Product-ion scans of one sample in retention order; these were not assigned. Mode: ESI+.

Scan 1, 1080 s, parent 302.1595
- top (over 50%): 98.9770
- mid (5 to 20%): 57.0870; 81.0860; 95.1150; 102.0461; 122.9690; 141.1260; 202.1500; 212.9560; 267.0381
- low (up to 5%): 83.0531; 93.0301; 109.0590; 163.1480

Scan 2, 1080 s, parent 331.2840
- top (over 50%): 57.0121; 95.0731; 99.0280; 313.3620
- high (20 to 50%): 71.0640; 81.0280; 83.0650; 97.0760; 108.0011; 109.0900; 274.8490; 275.1901
- mid (5 to 20%): 69.0751; 85.0210

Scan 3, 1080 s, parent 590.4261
- top (over 50%): 89.0860; 133.0610; 291.2000
- high (20 to 50%): 70.9890; 102.0531; 104.1290; 123.0811; 184.0780; 299.1811; 425.3810; 449.3670; 490.5491; 572.3820; 573.4620

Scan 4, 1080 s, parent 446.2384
- top (over 50%): 99.0950; 359.9861
- high (20 to 50%): 73.0670; 91.0511; 102.0680; 123.1190; 167.0630; 203.1850; 204.1670; 359.0260
- mid (5 to 20%): 149.0650; 205.1650; 285.1220; 335.2530

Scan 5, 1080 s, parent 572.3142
- top (over 50%): 426.3500
- high (20 to 50%): 299.1650; 300.1551; 425.3920
- mid (5 to 20%): 67.0190; 81.0080; 84.9740; 184.1190; 555.6011
- low (up to 5%): 112.8880; 123.1151; 246.2661; 491.7991; 555.2700

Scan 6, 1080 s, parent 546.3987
- top (over 50%): 104.1100; 159.0231; 487.3650
- high (20 to 50%): 184.0410; 409.3720
- mid (5 to 20%): 86.0690; 146.9261; 341.3521
- low (up to 5%): 88.0700; 133.0410; 291.2360; 403.0990; 469.3280; 528.4100

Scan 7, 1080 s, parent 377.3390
- top (over 50%): 81.1070; 335.1941
- high (20 to 50%): 56.9880; 71.0781; 95.0510; 97.0831; 109.0080; 123.0950; 148.9640; 317.2620; 359.2490
- mid (5 to 20%): 69.0210; 83.0711; 111.0660

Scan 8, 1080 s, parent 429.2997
- top (over 50%): 355.2451
- high (20 to 50%): 359.0020
- mid (5 to 20%): 72.9710; 91.0031; 140.0771; 148.9720; 166.9391; 203.0780; 204.1220; 205.0921; 299.2110; 311.2380; 341.0391; 373.2260

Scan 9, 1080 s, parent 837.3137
- top (over 50%): 81.0750; 184.0630
- high (20 to 50%): 95.0300; 123.0630; 202.1111; 224.1990; 239.9101; 280.2260; 284.1711; 284.9510; 340.2951; 494.9530
- mid (5 to 20%): 135.1031; 196.1131

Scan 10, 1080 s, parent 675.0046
- top (over 50%): 382.7350; 425.0710; 466.8660; 523.9561; 550.9611
- high (20 to 50%): 354.7250; 355.0400; 397.8130; 398.7380; 439.6740; 481.9360; 508.8240; 509.1620
- mid (5 to 20%): 481.5800

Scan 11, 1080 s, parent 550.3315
- top (over 50%): 104.0861; 221.0600; 223.0280; 225.0440; 238.9850; 240.1610; 241.1030; 315.3170; 316.3430; 493.3090
- high (20 to 50%): 184.0070; 227.0670; 297.0950; 371.1740

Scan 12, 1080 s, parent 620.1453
- top (over 50%): 160.1080
- high (20 to 50%): 184.0970; 429.9110
- mid (5 to 20%): 80.9591; 386.7640; 387.6590; 402.8961; 411.4890; 453.6740; 454.0821; 468.8150; 472.0580; 513.8461; 537.8060

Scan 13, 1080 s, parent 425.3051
- top (over 50%): 56.9701; 67.0340; 95.0950; 203.1720; 369.2610
- high (20 to 50%): 68.9690; 71.0551; 81.0190; 83.0881; 109.0871; 113.0740; 121.0870; 139.1170; 313.1780

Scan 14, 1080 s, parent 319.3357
- top (over 50%): 80.9471; 109.0751
- high (20 to 50%): 56.9781; 69.0160; 123.0751; 263.0110; 301.1860
- mid (5 to 20%): 54.9740; 71.0370; 83.0781; 97.0880; 111.0850; 135.0930; 137.1580

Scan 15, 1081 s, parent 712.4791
- top (over 50%): 119.0550
- high (20 to 50%): 184.0670
- mid (5 to 20%): 123.0530; 129.0550; 132.9600; 212.1551; 325.1851; 337.3560; 427.2030; 529.2590; 627.4391; 652.3320; 653.2220; 653.5480

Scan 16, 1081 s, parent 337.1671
- top (over 50%): 56.9760; 68.9120; 81.0470; 83.0620; 85.0800; 95.0930; 97.1240; 109.0431; 123.0701; 175.0460; 189.0240; 249.1230; 281.1460; 319.1630

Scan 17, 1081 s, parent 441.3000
- top (over 50%): 98.9830; 181.0401; 385.2140
- high (20 to 50%): 159.0721; 199.1151; 381.3600
- mid (5 to 20%): 95.0670; 109.0831; 135.0571; 153.0630; 203.0851; 265.1941; 341.2881; 352.0821

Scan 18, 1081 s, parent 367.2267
- top (over 50%): 197.0311; 284.2120
- high (20 to 50%): 283.2540; 311.1870
- mid (5 to 20%): 56.9631; 58.9050; 80.9750; 95.0360; 109.0860; 123.0980; 129.0970; 255.2510; 339.2250; 349.3600

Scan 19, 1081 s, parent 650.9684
- top (over 50%): 550.9650
- high (20 to 50%): 354.8630; 382.7000; 424.9740; 483.0760; 508.7530; 509.1500; 524.0040; 583.0070
- mid (5 to 20%): 397.7191; 439.8711; 442.6760; 466.9780; 605.2160

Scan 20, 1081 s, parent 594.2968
- top (over 50%): 149.0331; 184.1280; 559.4380
- high (20 to 50%): 166.9760
- mid (5 to 20%): 71.0201; 81.0160; 97.0590; 123.0651; 279.1911; 447.3190; 494.3880
- low (up to 5%): 94.9820; 541.5621; 577.0830

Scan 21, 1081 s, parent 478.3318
- top (over 50%): 241.1400; 297.1650
- high (20 to 50%): 177.0990
- mid (5 to 20%): 133.0070; 239.0710
- low (up to 5%): 165.0060; 184.0230; 221.1420; 224.9600; 227.0140; 299.0780; 301.1170; 337.2540; 371.0920

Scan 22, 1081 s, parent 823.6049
- top (over 50%): 340.4080
- high (20 to 50%): 623.5411
- mid (5 to 20%): 123.1010; 202.0901; 283.3280; 284.2180; 402.2621
- low (up to 5%): 81.0220; 102.0090; 184.1060; 324.2520; 366.3641; 422.4420; 705.5840

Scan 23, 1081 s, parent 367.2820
- top (over 50%): 197.0720; 284.2921
- high (20 to 50%): 128.0430; 283.2710; 311.2411
- mid (5 to 20%): 56.9461; 58.9610; 69.0561; 81.0030; 95.0430; 97.0581; 129.1330; 339.3250; 349.3100

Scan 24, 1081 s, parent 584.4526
- top (over 50%): 340.2800
- mid (5 to 20%): 123.1640; 133.1680; 283.2720
- low (up to 5%): 89.0951; 102.0920; 104.1191; 144.9991; 177.2020; 300.3430; 366.3890; 371.0890; 513.3650; 531.5701

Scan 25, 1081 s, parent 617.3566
- top (over 50%): 600.3760
- mid (5 to 20%): 454.3770
- low (up to 5%): 62.0390; 70.9930; 95.0771; 184.0750; 185.0580; 296.3660; 313.8181; 344.2321; 348.0681; 442.2720; 453.3830; 599.6721

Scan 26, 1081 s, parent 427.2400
- top (over 50%): 203.1540
- high (20 to 50%): 139.1660; 185.1450
- mid (5 to 20%): 57.0061; 427.2440
- low (up to 5%): 69.0741; 81.0331; 93.1120; 95.1040; 97.0670; 149.0741; 157.1290; 167.1250; 371.2640

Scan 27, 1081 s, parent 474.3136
- top (over 50%): 362.2151; 418.3160
- mid (5 to 20%): 306.1610; 325.3320; 327.3530; 439.3720
- low (up to 5%): 81.0930; 102.1320; 118.9540; 187.0740; 245.0720; 313.3110; 361.2101; 417.2230

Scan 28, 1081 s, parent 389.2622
- top (over 50%): 165.0380; 277.0300; 333.1140
- high (20 to 50%): 57.0520; 102.0600; 123.0311; 129.1100; 149.0380; 163.9630; 202.0580
- mid (5 to 20%): 69.0340; 81.0530; 111.1190; 371.2801

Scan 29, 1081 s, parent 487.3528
- top (over 50%): 346.3281
- mid (5 to 20%): 61.9770; 102.0871; 146.9630; 174.1740; 315.3860; 341.3490; 431.1541; 469.3021
- low (up to 5%): 60.0370; 95.0080; 109.0480; 135.0740; 155.0320

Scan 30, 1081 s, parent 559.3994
- top (over 50%): 148.9310
- high (20 to 50%): 167.0110; 429.3240; 485.4300; 541.3630
- mid (5 to 20%): 68.9990; 70.9950; 81.0551; 83.0960; 109.1120; 111.1040; 123.0970; 133.1750; 245.1881

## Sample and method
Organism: Homo sapiens
Acquired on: Orbitrap Eclipse
Preparation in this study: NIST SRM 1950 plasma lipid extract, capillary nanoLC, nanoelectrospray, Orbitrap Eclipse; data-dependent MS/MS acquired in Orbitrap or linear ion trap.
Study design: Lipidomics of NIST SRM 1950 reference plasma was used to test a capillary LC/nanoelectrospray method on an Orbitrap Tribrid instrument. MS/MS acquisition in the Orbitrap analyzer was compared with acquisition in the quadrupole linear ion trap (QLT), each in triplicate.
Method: MS/MS in quadrupole linear ion trap
Material: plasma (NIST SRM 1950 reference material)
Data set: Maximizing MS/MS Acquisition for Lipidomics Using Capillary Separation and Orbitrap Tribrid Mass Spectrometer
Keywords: lipidomics, nanoLC, tribrid instrument
